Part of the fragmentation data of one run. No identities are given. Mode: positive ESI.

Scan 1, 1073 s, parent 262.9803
104.990 (14), 104.993 (16), 104.997 (16), 132.136 (7), 132.144 (7), 164.919 (5), 180.984 (5), 204.972 (5), 262.981 (100)

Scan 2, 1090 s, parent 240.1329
60.046 (5), 127.082 (15), 127.087 (15), 195.125 (10), 198.093 (10), 198.134 (10), 240.129 (55), 240.134 (100)

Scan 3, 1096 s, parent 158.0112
97.995 (5), 98.975 (90), 98.980 (42), 158.009 (79), 158.013 (100)

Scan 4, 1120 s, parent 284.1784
239.143 (74), 239.148 (100), 239.152 (93), 249.186 (30), 284.176 (74)

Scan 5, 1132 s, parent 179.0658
120.050 (58), 120.976 (38), 164.039 (38), 179.065 (100)

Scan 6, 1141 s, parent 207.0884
89.057 (29), 89.061 (29), 145.118 (21), 146.910 (21), 146.917 (100), 146.922 (50), 150.025 (21), 151.025 (21), 151.094 (29)

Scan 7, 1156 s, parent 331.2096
59.060 (28), 98.981 (28), 174.992 (42), 174.995 (42), 176.982 (28), 176.990 (100), 252.992 (72), 253.001 (72), 254.989 (56), 331.205 (42), 331.210 (42)

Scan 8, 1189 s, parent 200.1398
98.974 (83), 98.977 (100), 98.981 (50), 139.998 (50), 140.003 (67), 140.012 (22), 158.989 (33), 158.995 (39), 158.998 (33), 159.029 (22)

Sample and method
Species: Homo sapiens
Preparation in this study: Plasma lipid extraction; UPLC (ACQUITY H-Class) coupled to TripleTOF 5600 mass spectrometer.
Material: plasma
Clinical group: cervical intraepithelial neoplasia grade 2/3
Study: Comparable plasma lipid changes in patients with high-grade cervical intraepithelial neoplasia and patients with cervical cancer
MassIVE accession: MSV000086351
